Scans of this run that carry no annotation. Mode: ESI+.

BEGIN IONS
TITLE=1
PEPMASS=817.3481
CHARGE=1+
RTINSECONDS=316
111.0443 169
149.0709 293
155.0701 999
173.0808 302
175.0866 106
193.0971 361
217.1068 301
219.0762 549
259.1074 213
261.1333 126
321.1436 113
365.1703 158
389.1811 130
817.3471 97
END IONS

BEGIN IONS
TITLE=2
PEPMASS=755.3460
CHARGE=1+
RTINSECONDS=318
89.0610 10
103.0758 11
111.0444 22
127.0768 8
129.0560 9
149.0726 9
155.0701 123
156.0736 13
173.0808 49
217.1068 51
219.0792 8
261.1332 16
433.2065 23
755.3452 999
END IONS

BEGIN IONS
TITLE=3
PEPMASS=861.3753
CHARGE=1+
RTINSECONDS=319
111.0443 248
149.0709 357
155.0702 999
173.0809 318
175.0868 110
193.0970 294
217.1068 437
219.0762 444
259.1073 399
323.1143 119
365.1704 327
433.2064 228
581.2714 85
861.3752 88
END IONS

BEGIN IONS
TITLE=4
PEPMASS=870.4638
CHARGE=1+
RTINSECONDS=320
83.0497 69
89.0602 172
101.0601 70
111.0443 264
129.0546 120
133.0859 95
155.0702 999
156.0735 101
173.0808 658
217.1070 312
227.1274 88
261.1330 118
389.1805 71
853.4427 95
END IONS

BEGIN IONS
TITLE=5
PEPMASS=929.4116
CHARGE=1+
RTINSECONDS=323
83.0497 57
111.0443 186
155.0701 999
156.0734 91
173.0807 296
217.1068 410
219.0762 463
261.1329 93
281.1128 80
325.1390 78
389.1800 72
433.2064 214
435.1740 62
649.3058 92
END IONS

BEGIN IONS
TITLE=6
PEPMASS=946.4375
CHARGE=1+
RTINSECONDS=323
111.0442 189
155.0701 999
156.0734 86
173.0807 298
217.1068 399
219.0761 491
261.1329 101
281.1126 87
325.1390 70
389.1800 65
433.2063 220
484.1830 70
649.3055 99
929.4113 65
END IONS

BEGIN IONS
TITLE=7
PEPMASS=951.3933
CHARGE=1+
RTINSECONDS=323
155.0702 13
473.1995 5
543.2393 7
759.3411 9
777.3528 8
907.4025 22
908.4031 11
951.3933 999
END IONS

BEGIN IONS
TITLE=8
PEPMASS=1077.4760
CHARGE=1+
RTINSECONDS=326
111.0443 214
149.0709 290
155.0701 999
156.0734 77
173.0808 282
175.0867 82
193.0970 255
213.1019 88
217.1068 366
219.0762 349
259.1074 332
261.1330 78
365.1701 212
433.2063 135
END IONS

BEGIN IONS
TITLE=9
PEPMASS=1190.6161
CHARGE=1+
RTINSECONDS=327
83.0497 69
89.0602 118
111.0443 158
129.0547 56
133.0859 60
137.0596 63
155.0701 999
156.0734 80
173.0807 336
199.0963 63
217.1068 266
261.1329 94
389.1800 61
433.2063 70
END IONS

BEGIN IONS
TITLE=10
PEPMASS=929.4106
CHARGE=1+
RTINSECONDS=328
83.0496 64
111.0443 172
155.0702 999
156.0735 89
173.0808 284
217.1069 367
219.0762 426
220.0795 50
261.1331 80
281.1129 71
325.1392 63
389.1800 71
433.2064 172
649.3055 85
END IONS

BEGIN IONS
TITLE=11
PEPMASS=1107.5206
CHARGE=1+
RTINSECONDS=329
111.0454 9
155.0701 31
156.0752 8
173.0832 11
217.1093 7
242.2842 12
459.2260 6
529.2719 7
675.3246 7
1107.5183 999
END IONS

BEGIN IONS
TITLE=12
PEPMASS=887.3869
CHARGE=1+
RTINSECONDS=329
155.0724 11
887.3873 999
END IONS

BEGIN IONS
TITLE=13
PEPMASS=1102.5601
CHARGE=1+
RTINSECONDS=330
83.0497 66
89.0602 89
111.0443 152
127.0754 45
129.0547 49
137.0597 58
155.0701 999
156.0734 75
173.0808 330
199.0964 52
217.1069 284
261.1330 85
389.1801 74
433.2065 78
END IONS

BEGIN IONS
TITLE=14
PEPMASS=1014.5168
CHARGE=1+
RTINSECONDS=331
83.0497 56
89.0602 58
111.0443 157
127.0755 41
129.0547 46
155.0702 999
156.0735 78
173.0808 331
217.1069 274
261.1330 74
389.1801 85
433.2065 84
997.4846 87
998.4877 59
END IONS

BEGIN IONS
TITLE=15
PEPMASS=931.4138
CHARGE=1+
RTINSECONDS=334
83.0503 8
89.0610 7
111.0443 25
155.0702 111
156.0757 27
173.0807 33
174.0863 7
217.1070 32
218.1133 10
219.0761 28
220.0829 11
433.2150 9
434.2184 7
931.4133 999
END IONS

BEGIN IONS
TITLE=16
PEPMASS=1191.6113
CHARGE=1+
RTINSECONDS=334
83.0497 61
111.0443 135
123.0806 237
149.0729 99
155.0702 999
156.0736 89
173.0808 267
217.1069 269
271.1437 98
327.2058 52
389.1796 65
433.2067 97
865.4054 270
866.4080 125
END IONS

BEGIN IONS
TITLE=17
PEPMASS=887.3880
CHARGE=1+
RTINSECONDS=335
155.0721 5
887.3874 999
END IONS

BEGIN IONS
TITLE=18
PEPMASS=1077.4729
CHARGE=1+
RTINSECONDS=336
111.0443 220
149.0709 303
155.0702 999
156.0735 77
173.0808 243
193.0970 262
217.1069 313
219.0762 339
241.0967 72
259.1074 333
303.1335 82
365.1703 233
433.2065 123
581.2697 71
END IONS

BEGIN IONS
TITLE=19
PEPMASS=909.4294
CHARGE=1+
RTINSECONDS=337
83.0497 63
111.0443 153
127.0755 38
129.0547 50
155.0702 999
156.0735 89
173.0807 261
199.0995 54
217.1068 234
261.1333 71
389.1801 58
433.2063 109
865.4024 39
909.4301 38
END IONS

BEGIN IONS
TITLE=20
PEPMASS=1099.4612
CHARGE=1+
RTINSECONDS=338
83.0497 50
111.0443 122
129.0545 43
155.0701 694
173.0807 233
217.1069 231
219.0762 244
261.1372 35
263.1064 34
389.1795 72
433.2075 96
605.2797 40
649.3059 38
1099.4564 999
END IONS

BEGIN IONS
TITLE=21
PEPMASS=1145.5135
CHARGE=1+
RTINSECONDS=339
83.0497 68
111.0443 175
127.0755 47
129.0547 52
155.0702 999
156.0735 73
173.0808 268
217.1069 309
219.0763 352
220.0796 40
261.1331 63
389.1803 60
433.2068 123
649.3063 54
END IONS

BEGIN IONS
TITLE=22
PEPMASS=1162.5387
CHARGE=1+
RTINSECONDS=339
83.0497 57
111.0443 156
129.0547 46
155.0702 999
156.0735 80
173.0808 287
217.1069 349
219.0762 349
261.1330 73
281.1129 49
389.1801 64
433.2065 166
435.1745 50
649.3060 88
END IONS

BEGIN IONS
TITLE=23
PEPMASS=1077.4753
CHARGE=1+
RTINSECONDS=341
111.0443 213
149.0709 317
155.0702 999
156.0735 82
173.0808 308
193.0971 255
213.1021 86
217.1069 386
219.0762 347
259.1074 376
261.1329 81
323.1136 96
365.1702 226
433.2063 156
END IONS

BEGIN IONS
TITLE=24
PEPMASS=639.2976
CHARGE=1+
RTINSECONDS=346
89.0602 37
103.0757 37
111.0443 69
129.0547 26
155.0701 226
156.0758 25
173.0807 106
200.1043 25
208.1018 46
217.1068 67
219.0764 22
261.1330 27
270.3149 37
639.2980 999
END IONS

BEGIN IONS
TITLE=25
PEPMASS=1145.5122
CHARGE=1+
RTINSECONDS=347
83.0496 65
111.0443 178
129.0546 49
155.0701 999
156.0734 84
173.0807 264
217.1068 333
219.0761 380
261.1329 64
281.1128 49
325.1389 61
389.1800 57
433.2064 137
649.3058 60
END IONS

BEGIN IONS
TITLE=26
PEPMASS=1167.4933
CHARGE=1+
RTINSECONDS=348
111.0456 11
155.0723 44
156.0756 11
173.0831 11
217.1101 5
219.0796 14
473.2046 8
592.2394 9
593.7462 12
594.2408 9
993.4634 5
1123.5171 13
1124.5266 11
1167.4932 999
END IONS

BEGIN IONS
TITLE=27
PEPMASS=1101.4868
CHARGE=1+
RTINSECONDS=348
83.0497 71
111.0443 172
127.0754 50
129.0547 55
155.0702 999
156.0735 82
173.0808 309
217.1069 314
219.0762 365
261.1330 68
281.1128 53
325.1391 60
389.1803 89
433.2067 102
END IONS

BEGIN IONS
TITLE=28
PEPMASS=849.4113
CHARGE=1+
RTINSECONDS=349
83.0496 75
101.0600 53
111.0443 262
127.0754 42
129.0547 85
155.0701 999
156.0734 88
173.0807 466
174.0840 42
217.1068 299
227.1274 47
389.1801 116
433.2064 57
849.4104 88
END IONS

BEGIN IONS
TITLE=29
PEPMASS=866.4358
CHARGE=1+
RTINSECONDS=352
83.0497 64
101.0600 50
111.0443 215
129.0546 75
155.0701 999
156.0734 108
173.0807 428
174.0839 40
217.1068 315
345.1539 36
389.1801 111
433.2065 78
849.4105 188
850.4133 113
END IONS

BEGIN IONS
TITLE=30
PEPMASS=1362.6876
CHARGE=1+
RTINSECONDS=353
83.0496 64
89.0602 75
111.0443 156
127.0754 46
129.0546 49
137.0596 53
155.0701 999
156.0734 72
173.0807 297
199.0963 58
217.1068 249
261.1330 83
389.1800 58
433.2066 63
END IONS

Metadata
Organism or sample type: Homo sapiens
Instrument: Q Exactive
Study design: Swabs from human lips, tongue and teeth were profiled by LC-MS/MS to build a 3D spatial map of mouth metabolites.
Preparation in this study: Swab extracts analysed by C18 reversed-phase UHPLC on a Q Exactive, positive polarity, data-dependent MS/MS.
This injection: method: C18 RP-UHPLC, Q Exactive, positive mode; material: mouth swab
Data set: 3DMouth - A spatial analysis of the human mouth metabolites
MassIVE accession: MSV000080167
